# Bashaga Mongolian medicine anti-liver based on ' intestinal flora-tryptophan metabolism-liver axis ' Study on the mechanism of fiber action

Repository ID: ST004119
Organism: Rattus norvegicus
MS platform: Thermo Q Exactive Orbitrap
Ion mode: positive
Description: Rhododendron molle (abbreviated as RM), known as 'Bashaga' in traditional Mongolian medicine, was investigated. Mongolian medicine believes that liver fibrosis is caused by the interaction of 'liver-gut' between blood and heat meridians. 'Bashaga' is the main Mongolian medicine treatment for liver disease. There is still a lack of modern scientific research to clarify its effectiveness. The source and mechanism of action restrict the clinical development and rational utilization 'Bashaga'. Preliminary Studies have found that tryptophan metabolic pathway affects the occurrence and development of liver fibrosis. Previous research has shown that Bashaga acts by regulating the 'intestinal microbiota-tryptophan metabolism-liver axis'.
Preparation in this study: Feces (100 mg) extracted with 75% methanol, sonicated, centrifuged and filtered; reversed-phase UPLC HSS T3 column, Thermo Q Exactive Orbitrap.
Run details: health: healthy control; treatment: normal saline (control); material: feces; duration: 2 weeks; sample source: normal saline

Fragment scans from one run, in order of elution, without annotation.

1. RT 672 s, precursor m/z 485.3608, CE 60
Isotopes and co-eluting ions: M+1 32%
strong (>30%): 485.361
weak (<5%): 53.003 53.929 59.050 87.045 89.060 91.055 229.263 440.174 449.989

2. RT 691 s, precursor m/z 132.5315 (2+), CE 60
strong (>30%): 89.003 98.008 100.511 117.960
medium (5-30%): 59.931 88.005 88.507 89.503 90.001 97.010 97.512 98.509 99.007 99.513 107.013 109.516 112.018 115.965 118.968 135.970 158.987
weak (<5%): 57.936 73.029 77.495 79.997 86.942 91.055 91.505 100.014 101.012 101.509 104.952 108.518 116.973 119.958 140.975

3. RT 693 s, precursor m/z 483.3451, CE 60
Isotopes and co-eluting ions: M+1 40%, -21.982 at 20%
strong (>30%): 483.343
medium (5-30%): 57.071 59.050 72.880 73.029 75.909 87.045 130.875 177.201 202.207 334.912 436.673 452.737

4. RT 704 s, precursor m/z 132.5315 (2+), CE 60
strong (>30%): 89.003 98.008 100.511 117.960
medium (5-30%): 59.931 88.005 88.508 89.504 90.001 97.010 97.512 98.509 99.007 107.013 109.516 115.965 118.968 135.970 140.976
weak (<5%): 57.936 73.029 76.934 79.997 86.942 99.513 100.014 100.957 101.012 101.509 108.518 112.018 116.972 119.957 120.965 158.987

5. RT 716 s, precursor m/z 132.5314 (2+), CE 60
strong (>30%): 89.003 98.008 100.511 117.960
medium (5-30%): 59.931 88.005 88.507 89.503 90.001 97.010 97.512 98.509 99.007 107.013 109.516 115.965 118.968 135.970 140.976
weak (<5%): 73.029 76.934 77.495 79.997 86.942 92.305 99.513 100.014 100.957 101.011 104.952 109.020 110.017 112.018 116.972 119.957 158.986

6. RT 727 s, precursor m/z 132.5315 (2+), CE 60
strong (>30%): 89.003 98.008 117.960
medium (5-30%): 59.931 88.005 88.507 90.001 97.010 97.512 98.509 100.511 107.013 109.516 115.965 118.968 135.970
weak (<5%): 57.936 73.029 76.934 77.495 79.997 86.942 89.504 99.006 99.513 100.014 101.012 104.952 106.015 108.518 112.019 116.972 119.957 140.975 158.986

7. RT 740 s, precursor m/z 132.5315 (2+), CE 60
strong (>30%): 89.003 98.008 100.511 117.960
medium (5-30%): 59.931 88.005 88.507 89.503 90.001 97.010 97.512 98.509 99.006 107.013 109.516 112.018 115.965 118.968 135.970 140.976
weak (<5%): 57.936 73.029 79.997 86.942 99.513 100.015 100.957 101.012 101.509 104.952 108.518 109.020 116.972 118.960 119.957 158.986

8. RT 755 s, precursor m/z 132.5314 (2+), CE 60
strong (>30%): 89.003 98.008 100.511 117.960
medium (5-30%): 59.931 88.005 88.507 89.504 90.001 97.010 97.512 98.509 99.006 99.513 107.013 109.516 115.965 118.968 119.958 135.970
weak (<5%): 57.936 73.029 76.934 79.997 86.942 100.015 100.957 101.012 101.509 104.952 110.017 112.018 116.972 140.975 141.984 158.986

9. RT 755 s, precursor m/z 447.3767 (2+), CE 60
strong (>30%): 107.967 165.091 166.094 447.382
medium (5-30%): 67.055 69.071 79.055 81.071 91.055 92.306 107.086 109.102 119.086 121.065 135.081 137.096 163.076 164.083 167.098 429.370
weak (<5%): 64.664 75.098 83.086 93.071 95.050 122.074 136.085 138.100 165.382 192.944 206.356 368.140 372.700 596.564 857.041 891.503

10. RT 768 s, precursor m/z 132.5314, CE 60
strong (>30%): 89.003 98.008 117.960 118.968
medium (5-30%): 59.931 73.029 88.005 90.001 97.010 99.007 107.013 112.019 115.964 116.973
weak (<5%): 57.936 58.066 76.934 79.997 86.097 86.942 100.014 100.958 101.012 103.018 104.952 106.015 110.017 119.958 120.965

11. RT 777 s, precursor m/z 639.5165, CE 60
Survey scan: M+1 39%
strong (>30%): 639.515
medium (5-30%): 220.058 267.099 318.397 368.453

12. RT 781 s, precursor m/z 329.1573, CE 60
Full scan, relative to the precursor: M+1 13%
strong (>30%): 329.157
medium (5-30%): 107.967 283.153
weak (<5%): 99.064 152.824
